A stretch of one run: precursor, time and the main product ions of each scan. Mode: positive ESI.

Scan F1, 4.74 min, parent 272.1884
(255.1622 999); (195.1358 748); (256.1666 247); (135.0799 183); (255.1197 150); (254.1315 138); (200.0520 123); (125.1013 112); (176.1120 112); (123.0424 101); (139.0686 97); (197.1504 97); (153.0895 90); (167.1467 90); (255.2042 90); (257.2209 90); (152.1498 86); (196.1488 86); (109.0986 67); (209.1460 64); (180.0032 60); (136.0053 49)

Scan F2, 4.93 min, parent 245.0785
(245.0791 999); (221.1533 110); (137.0561 103); (242.1073 89); (243.1747 85); (204.0168 78); (169.0139 68)

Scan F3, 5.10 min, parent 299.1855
(299.1830 999); (141.1245 131); (249.1253 123); (103.0766 109); (231.0641 97); (238.9121 97); (253.0455 97); (111.1118 90); (142.0568 82); (246.1317 82); (80.9439 79); (143.0876 79); (264.0554 79); (182.0870 75); (265.2791 75); (279.1962 75); (280.0163 75); (275.1472 52); (203.0856 49); (181.0345 41)

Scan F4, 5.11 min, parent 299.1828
(299.1842 999); (181.0422 111); (284.1758 111); (265.2519 107); (296.0210 101); (257.2331 97); (279.2247 90); (133.0848 77); (196.9661 64); (241.8568 60); (243.1228 60); (278.0446 57); (255.1352 37)

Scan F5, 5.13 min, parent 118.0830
(118.0830 999); (98.9363 129)

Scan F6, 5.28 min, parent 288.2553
(288.2542 999); (242.2630 150); (120.0631 106); (233.1224 87); (158.9683 82); (196.0450 79); (270.2389 68); (85.0987 65); (243.2443 60); (187.0273 55); (215.0207 55); (218.1271 55); (90.9626 52); (219.0508 52); (235.1958 52); (195.1169 49); (204.9929 49); (261.0311 46); (101.1015 35)

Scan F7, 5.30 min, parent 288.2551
(288.2574 999); (97.0653 129); (242.2452 110); (145.0446 88); (286.2022 77); (120.0661 74); (204.9303 71); (271.0417 66); (134.0899 63); (274.2795 63); (81.0291 60); (243.2547 60); (218.8622 55); (266.9484 55); (239.1138 49); (273.1448 47); (207.0705 44); (241.7573 36); (88.0709 33)

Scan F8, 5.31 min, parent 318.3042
(318.3026 999); (256.2622 134); (274.2060 71); (106.0314 61); (235.0115 58); (206.9729 56); (158.9371 53); (285.1976 51); (222.9983 48); (239.1093 48); (141.0101 46); (95.0792 43); (228.9324 43); (231.2517 43); (257.2357 38)

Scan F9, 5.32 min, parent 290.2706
(290.2683 999); (242.2467 277); (211.0285 55); (243.9619 52); (281.0294 51); (282.1075 48); (275.1978 46); (216.1851 45); (121.0110 42); (97.0616 40); (159.0331 35); (139.0172 34); (272.2647 34); (249.1819 32); (122.0800 31); (230.1421 31); (243.2403 31); (208.0411 29); (151.0047 28); (178.0490 28); (157.1194 26); (134.9766 25); (245.9660 22); (255.2246 17)

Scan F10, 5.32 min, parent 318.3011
(318.3024 999); (256.2708 246); (303.1586 77); (299.1533 71); (139.0302 68); (257.2362 64); (285.0009 59); (239.1149 52); (273.2008 52); (166.9748 50); (221.0487 50); (181.0558 46); (285.1946 46); (313.9875 46); (300.1738 41); (88.0726 39); (255.0426 34); (255.8721 27); (226.9325 25)

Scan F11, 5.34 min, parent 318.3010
(318.3019 999); (256.2664 239); (299.1638 126); (261.1469 93); (88.0749 87); (300.1709 81); (277.8864 77); (89.0554 74); (197.9229 71); (202.1084 71); (247.0878 68); (309.0091 68); (169.0214 58); (316.1756 52); (257.2621 39)

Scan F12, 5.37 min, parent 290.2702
(290.2701 999); (242.2499 174); (122.0774 24); (220.9360 19); (272.2601 16); (171.0096 15); (204.0178 14); (113.1306 12); (242.2022 12); (238.1087 11); (202.2003 11); (242.2874 11); (206.0369 10); (209.0370 10); (179.1425 9); (133.1024 8); (159.0052 8); (161.9953 8); (183.0973 8); (257.1242 7); (118.0692 7); (130.8852 7); (228.2345 7); (265.0768 7); (233.1174 7); (183.1178 5)

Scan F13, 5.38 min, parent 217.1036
(217.1049 999); (122.0021 204); (195.0149 191); (145.0804 132); (185.0706 123); (215.0965 106); (214.0428 102); (191.0206 94); (195.9631 85); (215.0721 72); (196.0213 68); (80.9407 47)

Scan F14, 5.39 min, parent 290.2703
(290.2691 999); (242.2491 230); (243.2463 51); (88.0727 38); (122.0789 37); (118.0836 26); (177.0846 19); (239.1130 16); (272.2624 16); (273.1419 16); (254.0403 15); (221.0495 14); (214.2196 13); (228.9976 13); (95.0844 11); (177.0071 11); (224.1197 11); (280.0726 11); (285.0844 10); (119.0890 10); (225.0344 10); (246.0639 10); (283.0889 10); (85.0911 8); (257.0676 7); (260.0422 6)

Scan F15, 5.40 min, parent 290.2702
(290.2711 999); (242.2424 173); (243.2538 68); (190.0869 57); (88.0716 53); (228.2302 44); (263.0015 44); (137.1296 42); (184.9583 39); (206.9923 37); (122.0765 36); (244.2357 36); (273.2652 36); (214.9996 32); (243.1339 32); (234.0202 31); (256.9604 31); (270.8552 31); (288.2935 31); (245.1579 29); (171.0157 28); (244.9910 28)

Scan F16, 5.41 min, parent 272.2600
(254.2503 999); (272.2597 764); (255.2544 231); (256.2658 62); (86.0561 39); (203.1231 38); (100.0641 35); (228.2352 33); (172.1098 31); (255.0666 31); (84.0750 29); (230.2402 28); (111.1101 25); (141.0445 25); (224.2182 24); (257.9259 21)

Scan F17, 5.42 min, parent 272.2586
(272.2582 999); (254.2511 885); (255.2500 247); (100.0738 104); (88.0707 86); (230.0268 75); (86.0552 57); (178.0294 57); (119.0863 55); (186.9129 53); (254.2135 53); (137.0936 45); (186.0824 45); (231.1440 45); (178.9611 43); (102.0883 39); (160.9810 33); (256.2614 33); (239.1981 24); (213.2341 22)

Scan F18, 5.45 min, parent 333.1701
(333.1671 999); (331.2072 147); (149.0580 122); (270.0451 101); (308.2060 92); (197.0833 82); (257.0313 82); (249.1598 79); (285.1325 79); (306.1378 79); (217.1102 76); (167.0228 64); (169.0189 64); (247.0450 61); (214.9902 55); (308.9403 55); (165.0233 52); (166.1304 43); (331.2935 40)

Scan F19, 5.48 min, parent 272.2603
(272.2606 999); (254.2460 683); (234.9990 324); (204.9388 228); (211.0632 228); (229.1284 193); (104.0668 184); (179.0741 175); (158.9613 166); (86.0609 158); (183.0424 123); (183.1310 123)

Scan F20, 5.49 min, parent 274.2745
(274.2772 999); (99.9854 155); (88.0710 102); (230.2454 81); (230.0088 76); (116.0582 69); (105.0322 60); (272.2449 60); (101.0566 55); (237.0638 55); (189.1497 51); (210.9504 51); (255.2327 48); (211.9867 46); (235.0280 37); (254.2453 37); (139.1454 32)

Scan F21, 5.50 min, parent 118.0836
(118.0838 999); (91.0229 101)

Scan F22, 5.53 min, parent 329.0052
(98.9807 999); (174.9930 284); (251.0049 191); (177.1102 124); (82.0680 120); (176.9905 115); (234.9392 107); (116.9946 102); (258.0877 98); (291.1876 98); (190.8772 89); (195.0045 89); (250.9749 89); (327.2480 80); (253.0009 75); (292.2251 75); (248.9610 71); (142.0317 62); (152.9991 58); (252.0030 53)

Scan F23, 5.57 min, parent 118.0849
(118.0842 999); (116.5537 166); (75.0215 74); (76.9192 51)

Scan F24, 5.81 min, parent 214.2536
(214.2549 999); (197.1530 110); (200.9732 71); (195.1730 66); (173.0086 63); (190.0053 63); (161.9987 60); (84.9546 52); (199.8916 30)

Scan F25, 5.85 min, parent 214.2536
(214.2565 999); (175.9976 90); (150.0120 84); (175.0414 84); (202.0318 84); (195.1718 66); (85.0939 60); (127.1102 60); (84.9553 57); (109.1003 57); (167.0648 51); (143.9949 45)

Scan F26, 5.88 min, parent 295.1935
(295.1924 999); (221.1185 456); (175.1113 228); (239.1216 224); (137.0590 196); (85.0241 187); (194.1222 173); (101.0214 169); (115.0723 146); (183.0537 137); (211.9936 128); (193.1326 119); (210.0749 119); (230.9884 119); (187.1354 105); (206.9750 100); (221.0943 100); (244.9907 100); (221.0748 96); (217.1253 91); (96.0510 87); (196.0927 87); (293.2393 87); (96.0835 82); (187.9269 78); (241.1304 78); (259.1984 78); (222.1165 68); (267.1944 68); (290.1407 64); (95.0070 59); (288.0328 59); (139.1606 55); (277.2104 55); (139.0108 50)

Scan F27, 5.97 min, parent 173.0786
(173.0786 999); (151.0179 104); (128.1070 87)

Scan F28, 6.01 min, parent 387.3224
(387.3257 999); (369.3214 350); (115.0841 234); (351.3085 149); (352.2905 138); (116.0661 107); (370.3068 98); (159.0743 79); (130.9994 74); (385.1852 74); (369.0788 70); (305.2999 66); (97.0641 61); (344.1382 61); (295.9558 57); (372.3547 57); (375.0224 57); (325.1420 55); (314.9668 52); (117.0447 50); (83.0809 48); (233.0298 48); (321.1834 48); (350.0167 46); (353.2175 46); (168.0588 44); (195.1044 44); (137.1312 42); (141.0603 42); (162.0958 42); (369.2801 42); (98.9721 39); (133.0812 39); (353.2505 39); (385.2209 39); (197.0139 37)

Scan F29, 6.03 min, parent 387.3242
(387.3226 999); (369.3089 332); (370.3163 130); (115.0846 122); (351.9765 97); (336.0581 94); (135.0369 91); (202.9648 91); (317.8843 91); (351.2890 91); (370.0681 91); (97.0690 83); (317.1445 80); (149.0131 77); (313.1494 77); (225.0396 75); (328.9699 72); (177.0508 69); (137.1813 66); (332.1917 66); (145.0926 64); (167.0215 64); (197.1393 64); (276.1471 64); (352.2895 64); (133.0927 61); (245.1912 61); (207.1395 55); (374.0325 55); (271.1404 53); (315.0974 50); (369.2163 50); (372.2335 50); (210.9726 47); (354.2799 47); (223.0861 44)

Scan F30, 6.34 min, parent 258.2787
(258.2791 999); (202.9678 101); (214.2031 97); (184.9900 87); (206.0563 84); (203.1041 74); (218.0415 74); (224.9189 67); (167.0499 64); (158.9574 57); (182.9720 57); (207.0560 50)

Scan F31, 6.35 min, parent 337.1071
(337.1071 999); (181.0392 84); (335.2248 80); (165.0240 54); (334.0351 49); (121.0623 48); (335.3138 44); (244.1572 40); (179.1051 39); (263.0189 39); (166.9869 37); (222.0999 37); (326.0430 35); (326.1778 34); (330.0542 34); (231.0173 27); (313.2167 27); (333.1461 27); (87.0409 22); (271.0457 21); (299.0922 19); (334.3471 18)

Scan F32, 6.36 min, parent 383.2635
(383.2595 999); (381.2484 133); (371.9289 114); (173.1553 95); (330.0684 92); (290.9784 84); (361.0627 80); (247.0516 76); (279.0528 76); (294.8753 69); (224.1667 65); (330.0400 61); (381.3394 53); (365.1515 50); (292.9844 46); (306.2078 42)

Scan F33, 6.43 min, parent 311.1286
(311.1316 999); (142.9401 106); (293.2213 97); (269.0180 92); (184.1066 73); (294.1091 73); (137.1337 65); (297.1602 62); (199.1403 60); (291.2000 57); (89.0560 51); (125.0856 46); (260.9583 32)

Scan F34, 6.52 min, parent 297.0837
(215.1809 999); (268.9947 999); (225.0397 946); (133.0824 894); (155.1449 841); (218.0788 815); (234.9561 762); (281.0521 762); (283.0200 736); (135.0792 710); (95.0723 683); (266.9992 683); (243.0531 657); (239.1661 631); (85.0612 605); (100.0411 579); (216.0610 579); (265.0131 579); (209.0205 552); (213.0813 552); (227.0287 552); (277.0846 526); (207.0291 500); (244.7615 500); (262.2226 473); (263.0304 473); (293.0766 473); (297.0832 473); (263.3164 447); (283.0482 447); (247.1175 421); (284.0237 394); (261.2279 368); (270.0074 368); (152.0916 289); (167.0682 289)

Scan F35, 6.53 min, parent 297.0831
(283.0298 999); (266.9989 347); (268.0026 220); (225.0414 188); (210.9812 170); (281.0578 166); (285.0284 152); (248.9876 149); (261.0686 128); (276.0404 128); (257.2509 124); (284.0301 117); (143.0706 113); (282.0573 113); (79.0159 110); (206.0166 103); (274.0612 99); (251.0407 96); (227.0221 92); (243.1715 92); (288.0079 85); (149.0112 74); (190.9902 74); (223.1110 71); (286.0227 71); (197.0080 64); (253.2051 64); (165.0224 60); (209.0081 60); (191.9981 57); (255.0001 57); (266.0248 53); (281.2528 53); (234.0397 50); (91.0501 46); (265.0092 39)

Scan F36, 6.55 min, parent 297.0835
(283.0325 999); (266.9982 890); (281.0512 397); (225.0432 366); (265.0160 326); (284.0409 264); (285.0338 264); (226.0421 242); (297.0850 239); (227.0240 189); (267.9986 174); (268.9936 158); (281.0154 155); (91.0546 140); (248.9956 140); (221.0096 127); (191.0061 124); (209.0134 112); (238.9732 112); (282.0495 112); (242.0633 99); (266.9463 99); (250.9345 90); (136.0095 87); (180.0000 87); (228.0340 87); (254.0566 84); (193.0207 81); (230.0299 78); (279.1090 78); (176.9791 74); (213.0602 74); (210.9917 71); (229.0055 68); (251.0759 68); (174.9906 65)

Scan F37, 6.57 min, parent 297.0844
(283.0327 999); (225.0401 474); (281.0510 421); (266.9973 281); (285.0299 233); (207.0296 199); (282.0488 199); (223.0272 191); (209.0084 168); (268.9960 129); (226.0441 118); (267.9767 101); (127.0719 90); (267.9985 79); (284.0465 79); (91.0521 76); (229.0023 76); (183.0614 73); (210.9245 73); (227.9559 73); (228.0213 70); (282.1757 70); (196.9763 67); (169.0677 62); (250.9400 62); (269.9996 62); (161.1305 59); (247.0074 59); (251.0246 59); (253.0020 59); (265.0217 59); (109.0982 56); (169.0328 56); (200.9343 56); (254.1774 56); (274.9039 56)

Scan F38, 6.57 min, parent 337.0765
(337.0777 999); (151.0767 71); (313.8940 65); (301.0604 63); (223.0589 61); (226.0599 60); (222.9501 57); (187.0313 55); (302.3323 53); (181.0925 50); (224.9944 50); (121.0990 48); (186.7781 42); (315.0472 40); (131.0058 38); (231.0545 38); (327.1459 38); (230.0200 37); (237.0804 35); (245.0851 35); (227.1453 33); (268.0197 33); (285.0451 33); (294.1251 32); (335.2142 30); (227.0511 28); (297.0779 28); (308.2087 28); (150.0659 27); (177.0097 27); (228.0201 27); (246.0162 23); (287.0256 23); (103.0727 22); (302.3607 22); (136.0507 20)

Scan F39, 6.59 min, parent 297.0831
(267.0046 999); (225.0429 971); (281.0486 736); (265.0288 694); (135.0786 555); (209.0304 500); (275.1819 486); (283.0785 458); (295.2288 458); (168.0787 416); (270.9812 375); (209.1882 361); (283.0271 361); (282.0461 347); (91.0549 333); (204.0152 333); (273.0165 319); (210.9931 305); (223.0253 305); (283.1633 305); (180.9925 291); (181.1565 291); (246.9930 291); (264.1588 291); (268.0049 291); (281.2145 291); (185.9790 278); (209.0036 278); (229.0012 278); (247.0206 278); (275.1623 278); (227.0319 264); (285.0262 264); (241.0409 250); (256.1498 250); (172.0493 236)

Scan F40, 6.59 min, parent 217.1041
(217.1043 999); (196.0285 300); (195.0314 206); (177.0069 202); (111.0709 152); (181.1581 139); (133.9220 130); (195.0120 130); (194.1065 116); (198.0516 103); (197.0130 90); (130.9958 85); (204.1579 85); (153.9370 72)

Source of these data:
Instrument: maXis 4G
Run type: blank
Dataset: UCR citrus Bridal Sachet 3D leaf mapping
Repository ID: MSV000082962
